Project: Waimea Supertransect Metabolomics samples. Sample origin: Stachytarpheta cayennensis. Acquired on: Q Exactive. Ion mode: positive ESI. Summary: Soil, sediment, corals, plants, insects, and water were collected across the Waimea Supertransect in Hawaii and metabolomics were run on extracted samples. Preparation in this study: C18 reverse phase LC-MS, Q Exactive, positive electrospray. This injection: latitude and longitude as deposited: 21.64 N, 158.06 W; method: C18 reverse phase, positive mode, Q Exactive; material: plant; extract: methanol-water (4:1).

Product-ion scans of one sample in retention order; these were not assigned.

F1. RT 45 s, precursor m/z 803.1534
data = [(423.081,100.0),(363.061,21.4),(641.096,11.3),(381.069,8.4),(521.056,7.3),(441.091,6.5),(291.039,5.7),(279.038,5.6),(483.099,5.2),(321.051,4.7),(261.030,4.5),(803.156,4.1),(722.144,2.9),(600.928,2.6),(526.369,2.6),(409.106,2.5),(412.472,2.3)]

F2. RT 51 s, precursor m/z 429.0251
data = [(236.998,100.0),(132.987,53.1),(103.013,6.7),(147.003,6.5),(131.008,2.3),(156.987,2.2),(218.988,2.1),(190.993,1.8),(174.997,1.4),(217.047,1.3),(176.978,1.3),(229.029,1.1)]

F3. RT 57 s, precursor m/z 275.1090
data = [(275.110,100.0),(159.028,67.4),(113.071,12.8),(210.950,5.1),(170.943,3.2),(83.050,2.4),(161.961,2.2),(99.045,2.0),(135.945,1.9),(129.055,1.8),(84.960,1.8),(90.947,1.7),(95.061,1.7),(187.941,1.7),(118.943,1.6),(151.040,1.6)]

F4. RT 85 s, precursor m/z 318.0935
data = [(256.094,100.0),(234.112,24.5),(238.084,14.9),(318.093,8.4),(143.002,3.8),(161.012,3.8),(288.084,3.4),(230.079,3.3),(248.990,2.6),(274.104,2.5),(205.003,2.3),(223.013,2.0),(224.092,1.8),(181.052,1.8),(173.129,1.7),(150.991,1.6)]

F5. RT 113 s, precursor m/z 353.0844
data = [(353.084,100.0),(272.064,23.7),(130.050,10.6),(161.029,7.6),(184.801,4.4),(224.092,4.4),(200.044,4.0),(222.947,3.9),(213.247,3.8)]

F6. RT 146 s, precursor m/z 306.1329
data = [(306.133,100.0),(220.097,46.0),(247.058,19.5),(87.045,18.1),(265.068,12.1),(188.071,9.6),(275.115,5.6),(291.110,3.8),(205.074,3.5),(276.123,3.0),(189.079,2.8),(276.085,2.7),(215.031,2.5),(190.087,1.5),(160.076,1.5),(206.080,1.4),(274.107,1.3),(229.047,1.3),(246.113,1.2),(161.084,1.0),(190.048,1.0),(169.049,1.0)]

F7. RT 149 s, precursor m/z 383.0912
data = [(383.092,100.0),(185.042,34.6),(221.042,19.3),(316.952,5.0),(98.064,3.8)]

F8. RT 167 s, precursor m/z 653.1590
data = [(261.028,100.0),(279.038,80.2),(607.155,69.5),(321.049,66.3),(219.017,46.8),(469.101,37.0),(158.996,33.2),(185.012,25.8),(385.080,25.6),(487.114,22.0),(265.038,21.9),(237.027,19.7),(283.048,19.3),(445.100,19.2),(511.112,18.4),(363.059,17.9),(307.050,17.9),(201.006,15.0),(251.023,12.6),(379.099,11.7),(98.976,11.0),(325.058,10.7)]

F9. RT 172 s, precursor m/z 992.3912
data = [(209.081,100.0),(177.055,17.8),(191.070,16.1),(195.065,9.4),(149.060,5.0),(227.092,3.5),(85.029,1.2)]

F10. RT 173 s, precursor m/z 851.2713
data = [(445.132,100.0),(429.136,56.4),(437.163,25.8),(427.122,13.9),(409.110,6.9),(267.084,5.8),(217.048,5.8),(249.072,3.6),(429.194,2.8),(401.137,2.6),(209.080,2.5),(437.107,2.3),(210.085,2.1),(231.063,1.9),(283.050,1.7),(760.251,1.6),(318.919,1.4)]

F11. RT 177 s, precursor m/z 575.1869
data = [(413.141,100.0),(361.089,23.6),(217.047,19.6),(251.089,7.5),(173.057,3.2),(289.067,3.0),(345.095,2.8),(259.058,2.4),(369.152,2.1),(172.050,1.7),(485.140,1.4),(319.080,1.2),(233.078,1.2),(315.083,1.0)]

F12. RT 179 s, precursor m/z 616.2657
data = [(167.070,100.0),(205.086,50.0),(217.086,49.6),(383.148,41.5),(173.060,26.5),(231.101,26.3),(385.164,24.8),(330.110,15.4),(401.159,12.7),(247.096,10.8),(265.107,9.4),(181.086,8.7),(351.122,8.6),(107.049,7.7),(209.081,7.3),(235.096,7.0),(199.075,6.9),(187.075,6.3),(215.070,6.1),(291.101,6.0),(145.065,5.8),(368.124,5.8)]

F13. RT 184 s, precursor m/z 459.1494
data = [(459.147,100.0),(427.120,34.9),(267.084,26.1),(249.073,22.1),(217.047,16.7),(195.065,9.1),(409.110,8.3),(231.063,6.1),(250.083,3.8),(309.095,3.3),(233.027,3.2),(233.064,2.6),(124.121,2.4),(171.027,2.4),(399.149,2.4),(123.117,2.3),(81.071,2.2),(181.050,2.1),(200.077,2.1),(240.143,1.9),(151.039,1.9),(245.754,1.8)]

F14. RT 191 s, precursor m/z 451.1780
data = [(451.179,100.0),(401.142,39.3),(229.122,30.2),(433.168,13.8),(287.074,10.1),(407.134,7.1),(177.056,7.0),(191.071,6.4),(261.060,6.1),(173.043,5.8),(419.155,5.3),(347.113,4.7),(217.048,3.5),(391.177,3.3),(155.032,3.1),(214.099,3.1),(163.001,2.8),(129.016,2.6),(185.134,2.5),(383.133,2.4),(313.054,2.3),(253.182,2.3)]

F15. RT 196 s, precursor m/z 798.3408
data = [(211.096,100.0),(165.091,19.9),(193.086,16.4),(229.107,8.4),(105.070,7.8),(125.060,4.7),(133.065,3.9),(197.081,2.9),(179.071,2.7),(151.076,2.0),(594.783,1.0)]

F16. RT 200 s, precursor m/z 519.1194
data = [(265.038,100.0),(235.028,77.6),(393.064,74.4),(253.038,64.9),(251.022,43.9),(247.027,27.5),(293.034,26.3),(233.011,22.0),(223.027,16.3),(205.017,15.9),(195.065,10.5),(411.075,10.2),(217.017,9.8),(311.043,8.9),(381.065,8.6),(283.047,8.6),(345.129,7.7),(269.033,7.5),(391.047,7.2),(163.075,7.0),(191.070,6.8),(137.060,5.7)]

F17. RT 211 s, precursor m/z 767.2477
data = [(767.251,100.0),(217.048,15.0),(361.089,11.6),(108.888,5.6)]

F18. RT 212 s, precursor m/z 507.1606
data = [(507.165,100.0),(327.102,59.3),(433.183,51.2),(253.119,18.2),(195.065,12.3),(345.113,11.4),(270.122,10.4),(271.130,10.1),(301.086,6.9),(251.106,5.8),(163.038,5.1),(403.175,3.4),(183.065,3.1),(213.112,2.9),(195.102,2.9),(283.077,2.8),(181.086,2.4),(415.172,2.4),(153.054,2.4),(163.075,2.2),(477.157,1.9),(269.116,1.8)]

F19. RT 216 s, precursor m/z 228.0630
data = [(228.063,100.0),(163.940,74.7),(196.037,55.0),(128.951,30.9),(186.956,23.7),(181.951,19.8),(105.935,15.5),(163.962,11.9),(135.945,11.8),(214.047,11.1),(146.961,10.0),(119.975,7.2),(123.946,6.7),(90.948,6.0),(116.952,5.7),(141.958,4.6),(145.954,3.8),(118.943,3.8),(117.960,3.7),(118.967,3.4),(178.058,3.1),(153.956,3.0)]

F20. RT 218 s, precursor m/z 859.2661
data = [(163.039,100.0),(183.065,55.9),(153.055,23.1),(339.086,17.9),(325.091,17.7),(165.054,14.6),(357.097,12.3),(151.039,10.1),(371.112,9.8),(205.047,7.6),(167.071,7.2),(307.055,6.2),(125.060,5.0),(137.060,4.4),(389.121,4.4),(279.066,4.2),(97.029,3.8),(85.029,3.2),(181.050,3.2),(311.089,3.0),(297.076,2.7),(135.044,2.6)]

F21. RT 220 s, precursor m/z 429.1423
data = [(429.137,100.0),(217.047,15.1),(232.070,13.7),(249.073,4.7),(267.083,2.1),(203.053,1.9),(205.051,1.7),(231.062,1.6),(185.042,1.5),(221.081,1.2),(189.054,1.1),(191.070,1.0),(397.129,1.0),(219.064,1.0),(263.051,1.0),(207.065,1.0),(235.058,0.9),(379.078,0.8),(305.078,0.8),(347.092,0.7),(411.106,0.7),(385.126,0.7)]

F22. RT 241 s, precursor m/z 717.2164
data = [(717.217,100.0),(217.047,20.5),(361.089,18.3),(289.067,4.1),(259.057,3.3),(173.058,3.1),(345.095,2.3),(529.166,2.0),(172.050,1.8),(137.060,1.7),(485.141,1.5),(85.029,1.1),(315.087,0.9),(653.193,0.9),(319.079,0.8),(256.992,0.8),(333.096,0.8),(264.247,0.7),(297.073,0.7),(470.209,0.7),(219.064,0.7),(318.768,0.7)]

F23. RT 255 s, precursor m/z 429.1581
data = [(383.147,100.0),(411.145,62.5),(379.117,59.3),(379.080,39.2),(205.049,35.7),(191.034,33.1),(319.061,24.0),(207.065,21.2),(217.047,20.9),(397.087,17.4),(291.065,15.8),(347.054,15.4),(193.050,14.4),(351.084,14.2),(203.068,14.0),(191.070,13.2),(204.076,13.0),(365.138,11.6),(351.122,11.3),(263.070,10.9),(175.039,9.5),(323.091,9.2)]

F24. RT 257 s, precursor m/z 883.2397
data = [(437.121,100.0),(229.047,97.5),(455.131,88.2),(405.095,40.3),(409.126,29.1),(451.102,28.6),(231.063,28.1),(198.028,17.7),(423.104,17.4),(373.068,15.7),(438.123,15.5),(456.136,15.2),(230.052,13.9),(457.138,12.9),(191.071,11.7),(197.021,9.8),(439.126,9.6),(377.102,9.3),(397.128,8.5),(398.133,8.5),(199.037,8.1),(407.104,7.7)]

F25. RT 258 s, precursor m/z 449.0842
data = [(243.026,100.0),(207.065,58.9),(208.069,54.4),(405.094,30.4),(229.047,25.4),(175.039,19.6),(193.049,18.6),(176.042,17.1),(194.053,16.7),(364.089,11.6),(147.044,7.3),(449.083,6.3),(304.068,5.5),(336.094,4.8),(382.100,4.3),(332.063,4.0),(148.047,3.9),(276.074,2.9),(165.055,2.8),(166.057,2.6),(396.112,2.6),(191.070,1.8)]

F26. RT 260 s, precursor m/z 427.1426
data = [(427.138,100.0),(161.060,65.4),(221.080,61.8),(207.065,47.6),(193.049,41.8),(203.068,35.1),(207.029,32.7),(205.049,30.1),(409.128,29.3),(221.045,29.2),(175.039,20.3),(161.023,20.1),(381.131,19.5),(189.018,16.3),(189.054,16.2),(147.044,12.1),(395.068,11.0),(317.045,10.3),(367.080,10.0),(377.059,10.0),(377.108,9.7),(165.055,8.4)]

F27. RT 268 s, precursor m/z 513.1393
data = [(513.138,100.0),(275.052,71.2),(261.073,41.2),(481.114,12.1),(231.062,10.3),(231.027,6.9),(495.127,5.7),(469.149,5.6),(453.119,3.9),(244.034,3.9),(229.047,3.6),(272.066,3.4),(261.099,3.0),(425.158,2.9),(409.090,2.8),(451.137,2.8),(257.044,2.6),(437.124,2.6),(393.133,2.4),(243.028,2.3),(245.079,2.1),(217.084,2.0)]

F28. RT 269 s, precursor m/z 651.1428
data = [(440.142,100.0),(276.038,57.2),(413.085,23.2),(191.071,14.8),(189.055,13.4),(207.066,13.2),(169.845,11.8),(100.032,9.2)]

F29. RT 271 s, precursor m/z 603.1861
data = [(603.185,100.0),(191.070,61.2),(406.102,35.1),(189.055,18.1),(159.044,12.9),(365.101,9.1),(192.039,8.0),(397.129,7.5),(175.039,6.7),(207.065,5.5),(493.126,4.3),(363.090,4.3),(407.117,4.3),(193.050,4.3),(585.172,4.0),(536.486,3.9),(201.166,3.8),(225.979,3.6),(233.093,3.6),(319.096,3.4),(395.114,3.4),(189.077,3.2)]

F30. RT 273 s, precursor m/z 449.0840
data = [(243.026,100.0),(405.094,47.6),(449.084,29.9),(207.065,7.1),(208.068,7.1),(229.047,6.3),(175.039,2.6),(237.164,2.3),(193.049,2.3),(176.042,1.7),(194.053,1.6)]

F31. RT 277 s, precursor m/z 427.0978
data = [(207.029,100.0),(221.044,80.1),(207.065,68.3),(189.018,57.3),(161.023,39.5),(351.086,12.1),(193.049,10.7),(175.039,9.4),(319.060,8.3),(133.028,7.8),(291.065,7.7),(345.039,6.1),(205.049,6.0),(349.070,5.5),(377.064,5.4),(395.072,5.4),(263.069,5.4),(317.044,5.3),(367.080,5.0),(289.050,4.4),(369.098,3.4),(191.070,3.4)]

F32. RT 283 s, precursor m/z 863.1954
data = [(245.021,100.0),(229.047,69.9),(587.139,28.9),(545.132,21.7),(407.090,19.0),(391.117,17.1),(177.055,16.2),(207.066,15.0),(563.144,12.0),(267.054,11.3),(451.090,11.1),(749.667,7.8),(541.364,7.5),(91.953,6.9),(601.932,6.5),(227.913,5.9)]

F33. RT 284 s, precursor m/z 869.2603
data = [(249.073,100.0),(231.063,80.8),(229.047,70.8),(457.146,50.4),(199.037,29.5),(391.115,19.4),(247.058,7.7),(203.069,7.0),(229.069,6.0),(231.085,5.8),(435.104,5.0),(805.851,4.0),(684.159,4.0),(158.873,3.2),(139.905,3.0),(93.995,2.9),(79.926,2.9)]

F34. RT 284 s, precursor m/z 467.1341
data = [(435.106,100.0),(231.063,95.5),(229.047,55.7),(199.037,49.3),(261.073,47.0),(259.057,36.9),(228.039,29.5),(198.028,23.1),(403.078,22.4),(262.923,19.4),(407.111,19.0),(439.137,18.5),(260.064,14.5),(230.054,13.4),(231.026,11.7),(202.060,10.6),(233.081,9.6),(213.052,9.2),(217.047,8.9),(426.122,8.6),(395.146,7.0),(107.086,6.7)]

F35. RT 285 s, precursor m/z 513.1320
data = [(513.135,100.0),(161.060,56.4),(275.052,38.5),(261.073,21.8),(193.086,19.4),(133.065,15.6),(495.126,12.8),(481.117,11.4),(215.068,10.4),(191.070,9.3),(272.065,9.2),(244.034,9.0),(231.063,7.9),(105.070,7.1),(257.042,6.7),(453.152,6.3),(469.147,6.2),(449.083,4.8),(437.120,4.7),(231.026,4.2),(229.048,4.2),(451.136,4.2)]

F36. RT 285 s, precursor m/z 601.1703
data = [(601.168,100.0),(335.090,35.6),(191.070,29.4),(363.086,24.3),(303.065,20.1),(189.055,19.4),(331.060,17.5),(404.086,16.1),(275.069,13.9),(307.097,11.3),(365.102,9.8),(173.024,8.3),(192.079,8.0),(367.118,7.6),(389.068,7.2),(395.115,6.9),(159.044,6.8),(149.060,6.5),(491.115,6.5),(207.065,6.3),(439.326,6.3),(205.050,6.1)]

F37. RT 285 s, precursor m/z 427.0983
data = [(193.049,100.0),(161.023,80.3),(367.081,30.8),(377.065,24.8),(207.065,21.9),(191.070,20.5),(317.044,18.9),(289.049,18.9),(395.073,17.2),(133.028,15.5),(349.070,13.6),(409.090,13.3),(221.044,12.5),(175.039,11.3),(165.055,10.4),(261.054,9.0),(345.039,8.4),(205.049,7.9),(335.054,7.9),(159.044,7.1),(147.044,6.0),(321.074,5.3)]

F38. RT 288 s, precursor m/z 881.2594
data = [(229.047,100.0),(437.120,53.2),(469.150,38.6),(405.094,20.3),(451.135,17.9),(391.115,17.5),(197.021,16.8),(373.068,14.5),(231.063,14.3),(198.029,9.8),(199.036,6.0),(377.100,4.6),(230.053,4.4),(419.111,3.6),(435.104,3.5),(423.140,2.9),(261.074,2.6),(395.145,2.1),(409.122,1.8),(363.121,1.6),(392.119,1.4),(863.703,1.3)]

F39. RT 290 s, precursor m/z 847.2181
data = [(229.047,100.0),(391.115,52.2),(435.105,23.4),(347.857,6.3),(230.818,6.2),(89.867,6.2),(377.372,6.0),(401.066,5.9),(317.144,5.7),(78.017,5.2)]

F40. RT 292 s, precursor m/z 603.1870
data = [(191.070,100.0),(159.044,27.5),(207.065,25.3),(603.185,25.2),(189.055,13.7),(175.039,11.2),(365.103,10.9),(193.050,9.7),(333.077,7.5),(397.130,6.6),(305.082,5.7),(205.050,5.5),(395.114,5.3),(319.096,4.6),(347.092,4.4),(571.158,4.0),(165.055,3.9),(337.106,3.7),(147.044,3.3),(447.127,3.3),(465.135,3.3),(525.155,3.2)]

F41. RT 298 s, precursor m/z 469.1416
data = [(229.047,100.0),(469.141,94.7),(437.118,50.0),(231.063,36.3),(405.093,27.5),(197.021,24.3),(373.066,20.3),(451.134,16.1),(198.028,15.5),(245.078,13.9),(333.202,12.7),(199.037,12.2),(393.123,8.1),(377.100,8.0),(391.113,7.4),(395.145,6.4),(419.113,5.7),(423.141,5.1),(202.061,4.1),(213.053,3.6),(119.086,3.3),(203.068,3.3)]

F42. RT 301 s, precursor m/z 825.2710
data = [(411.141,100.0),(439.136,60.3),(202.060,26.5),(379.114,25.2),(367.151,22.8),(409.124,11.5),(191.071,4.2),(335.126,4.0),(708.723,2.6),(252.233,2.3),(169.167,2.3),(116.936,1.9),(108.918,1.9)]

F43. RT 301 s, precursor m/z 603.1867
data = [(191.070,100.0),(365.102,18.6),(159.044,18.1),(192.078,12.9),(337.106,11.3),(305.080,9.9),(277.086,7.3),(333.076,6.8),(347.091,5.5),(289.085,5.3),(177.054,5.2),(397.127,3.5),(207.064,3.4),(319.096,3.3),(309.111,3.2),(493.132,2.7),(521.125,2.7),(287.070,2.6),(467.150,2.5),(249.091,2.1),(179.070,2.1),(465.133,2.0)]

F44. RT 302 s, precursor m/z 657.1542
data = [(451.099,100.0),(245.042,87.9),(657.156,68.0),(246.049,49.1),(229.047,45.1),(613.164,34.3),(231.026,30.0),(231.064,24.2),(497.325,16.6),(228.040,14.6),(207.067,13.8),(406.102,13.1),(247.057,13.1),(404.125,13.1),(569.182,12.5),(407.110,12.3),(241.048,11.9),(202.061,11.7),(230.056,10.1),(243.026,9.5),(435.107,9.5),(199.037,8.6)]

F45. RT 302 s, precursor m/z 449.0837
data = [(405.094,100.0),(229.011,90.0),(200.045,75.6),(423.105,24.1),(244.035,23.8),(421.092,17.9),(390.071,8.2),(228.039,8.2),(243.028,7.5),(377.102,5.6),(323.093,5.4),(229.032,5.0),(185.022,4.4),(373.071,4.2),(337.657,4.2),(201.054,4.1),(197.814,4.1),(265.756,3.9),(114.085,3.8)]

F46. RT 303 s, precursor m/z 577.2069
data = [(365.102,100.0),(191.070,75.6),(337.108,23.3),(305.080,14.2),(333.075,11.4),(277.086,9.8),(159.044,9.3),(347.092,7.5),(207.066,7.4),(289.086,7.4),(297.113,7.3),(249.091,6.9),(309.111,5.2),(397.130,4.9),(193.050,4.5),(563.187,4.4),(265.085,4.2),(287.070,4.1),(175.040,3.9),(177.055,3.8),(530.663,3.8),(323.092,3.3)]

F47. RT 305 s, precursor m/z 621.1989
data = [(177.055,100.0),(191.070,47.0),(149.060,39.9),(209.081,24.4),(207.065,20.5),(384.119,8.5),(175.039,7.6),(193.050,7.4),(159.044,5.8),(383.112,5.5),(337.107,5.0),(366.104,4.2),(93.071,3.5),(365.103,3.4),(338.110,3.4),(121.065,3.1),(335.091,2.7),(147.044,2.6),(528.175,2.2),(305.079,2.1),(131.049,1.9),(163.075,1.8)]

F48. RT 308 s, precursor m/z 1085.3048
data = [(597.173,100.0),(435.105,55.7),(390.107,54.3),(229.047,49.8),(641.163,18.2),(228.039,14.0),(553.183,7.9),(565.149,6.8),(231.063,6.5),(467.130,5.9),(474.128,4.4),(230.055,3.2),(227.032,2.8),(391.114,2.7),(389.100,2.6),(331.094,2.5),(521.152,2.0),(199.037,1.5),(415.116,1.3),(668.122,1.2),(775.481,1.1)]

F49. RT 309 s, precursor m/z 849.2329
data = [(467.131,100.0),(435.105,55.7),(598.180,31.1),(231.063,27.8),(437.120,26.4),(436.111,24.5),(597.170,18.1),(423.141,15.7),(229.047,13.6),(379.152,10.7),(391.114,9.9),(643.180,9.0),(403.118,8.0),(261.072,7.0),(641.164,6.9),(405.091,5.8),(596.168,5.7),(310.077,5.3),(537.150,5.3),(666.638,4.8),(334.262,4.5),(539.164,4.5)]

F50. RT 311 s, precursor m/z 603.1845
data = [(191.070,100.0),(365.102,56.5),(207.065,42.2),(193.050,22.5),(175.039,18.0),(397.128,14.0),(159.044,13.7),(221.044,13.0),(305.080,12.9),(333.075,11.4),(337.106,10.5),(207.030,8.0),(347.091,7.3),(277.086,7.2),(147.044,6.4),(189.018,5.9),(192.078,5.5),(383.112,5.0),(165.055,5.0),(289.086,4.3),(603.177,4.1),(189.053,3.8)]

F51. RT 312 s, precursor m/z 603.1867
data = [(191.070,100.0),(365.102,69.0),(207.065,27.2),(337.106,18.1),(192.078,17.8),(305.081,17.7),(159.044,15.7),(193.050,12.2),(175.039,12.0),(333.074,11.4),(397.127,11.0),(277.086,9.3),(347.089,7.7),(177.055,7.1),(603.183,6.4),(289.086,6.0),(179.070,5.0),(262.923,4.8),(383.112,4.5),(249.091,4.3),(467.145,4.2),(147.044,4.1)]

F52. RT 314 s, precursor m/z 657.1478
data = [(613.146,100.0),(229.047,68.6),(435.105,57.0),(451.083,20.2),(228.040,13.6),(231.063,12.0),(230.054,11.3),(406.083,10.1),(407.113,8.7),(451.147,7.6),(437.109,7.5),(436.109,7.0),(207.065,6.3),(245.043,6.2),(227.032,5.2),(544.938,4.7),(520.557,4.3),(109.102,4.3),(104.860,4.2),(108.948,4.1),(75.889,4.1),(76.087,3.6)]

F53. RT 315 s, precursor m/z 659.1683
data = [(453.115,100.0),(233.042,71.3),(659.173,17.6),(421.089,17.2),(247.036,16.3),(231.062,15.9),(201.016,15.7),(228.039,10.9),(229.047,10.8),(203.069,8.5),(247.059,7.8),(245.042,7.7),(231.026,7.4),(191.031,7.4),(248.066,6.8),(249.072,6.2),(224.025,5.5),(427.884,5.5)]

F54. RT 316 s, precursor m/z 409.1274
data = [(409.128,100.0),(203.068,56.2),(363.120,30.2),(229.047,26.6),(377.063,18.7),(204.076,18.1),(202.060,17.7),(145.062,14.5),(348.096,13.9),(304.106,13.7),(395.077,11.8),(197.022,7.0),(381.133,6.9),(205.085,6.8),(345.042,5.5),(175.074,5.2),(198.029,5.2),(289.051,5.0),(281.119,4.8),(230.055,4.5),(349.108,4.2),(349.072,4.1)]

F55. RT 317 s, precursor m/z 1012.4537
data = [(608.392,100.0),(365.105,55.7),(185.042,45.6),(427.051,25.4),(347.095,17.2),(590.381,8.4),(305.086,6.7),(932.492,3.2),(203.053,2.4),(167.031,2.2),(421.858,1.9),(387.459,1.9),(81.901,1.4)]

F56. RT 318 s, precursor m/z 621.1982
data = [(177.055,100.0),(149.060,41.4),(191.070,36.6),(207.065,23.7),(365.101,20.4),(380.121,18.9),(209.082,16.6),(348.093,14.2),(379.119,13.8),(305.080,10.6),(347.092,9.2),(289.085,8.3),(333.075,8.0),(316.070,7.3),(93.070,6.7),(193.050,6.1),(337.110,6.1),(175.039,5.8),(383.109,5.8),(351.086,5.8),(233.044,5.3),(277.088,4.2)]

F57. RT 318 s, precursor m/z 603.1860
data = [(191.070,100.0),(365.102,78.3),(207.065,55.1),(305.081,43.0),(337.106,40.2),(347.091,36.3),(333.075,34.2),(289.086,33.8),(175.039,30.3),(397.127,20.4),(277.085,18.6),(287.070,18.6),(319.096,16.5),(159.044,15.1),(193.050,14.0),(179.070,13.3),(383.113,13.2),(603.181,13.2),(315.065,10.9),(189.054,10.2),(147.044,9.5),(249.091,8.8)]

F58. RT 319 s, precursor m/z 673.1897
data = [(259.057,100.0),(467.131,35.8),(673.188,21.1),(435.104,19.2),(260.065,17.0),(229.047,11.4),(423.143,11.3),(437.196,6.0),(436.114,5.3),(391.114,4.7),(465.115,4.5),(230.055,4.4),(629.201,4.3),(231.064,4.2),(198.029,3.5),(403.078,2.8),(641.160,2.8),(228.039,2.8),(437.124,2.6),(379.153,2.5),(435.694,2.3),(306.319,2.1)]

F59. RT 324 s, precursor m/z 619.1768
data = [(207.065,100.0),(175.039,27.3),(193.050,27.2),(363.085,15.9),(395.112,12.3),(381.096,8.3),(147.044,7.9),(303.064,7.1),(335.092,6.6),(331.060,5.5),(321.113,3.7),(275.070,3.3),(289.086,3.0),(307.096,2.9),(205.049,2.9),(165.055,2.7),(509.124,2.3),(179.071,2.1),(349.070,2.0),(119.049,1.8),(247.074,1.8),(191.070,1.7)]

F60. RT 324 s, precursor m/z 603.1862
data = [(191.070,100.0),(365.102,72.4),(289.086,53.8),(305.081,30.8),(337.107,30.5),(159.044,26.7),(333.076,26.0),(207.065,23.8),(603.186,21.3),(277.086,20.7),(397.128,19.2),(179.071,16.7),(347.092,14.1),(261.091,10.8),(249.091,10.5),(193.050,10.0),(175.039,9.9),(192.078,9.7),(319.097,8.7),(309.110,8.0),(233.096,7.6),(287.070,7.1)]

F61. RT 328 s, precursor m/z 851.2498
data = [(231.063,100.0),(229.047,40.7),(437.122,27.9),(199.036,27.8),(203.068,11.2),(389.100,8.2),(230.051,6.6),(310.043,6.2),(435.102,5.9),(436.107,5.7),(439.132,5.1),(775.516,5.1),(481.663,4.7),(405.101,4.5),(213.052,4.4),(293.080,4.4),(146.983,3.8)]

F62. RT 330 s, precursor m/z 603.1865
data = [(191.070,100.0),(365.102,48.0),(289.086,29.8),(159.044,21.8),(189.054,16.7),(397.128,16.1),(305.080,16.0),(333.075,14.6),(337.107,12.6),(207.065,12.5),(277.086,9.7),(179.070,9.0),(603.185,7.8),(175.039,7.2),(287.070,5.7),(347.090,5.5),(261.090,5.0),(205.049,4.8),(249.090,4.7),(319.095,4.6),(193.050,4.5),(233.097,4.0)]

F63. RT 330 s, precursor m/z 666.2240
data = [(207.065,100.0),(205.049,38.2),(175.039,25.7),(193.049,22.1),(191.070,17.3),(365.102,15.5),(177.054,9.1),(147.044,8.1),(209.080,7.8),(379.080,5.8),(206.057,5.7),(397.129,5.6),(335.092,5.6),(411.104,5.2),(165.054,4.8),(351.086,4.4),(337.107,4.0),(332.089,3.6),(305.081,3.6),(361.072,3.2),(333.076,3.1),(179.071,2.9)]
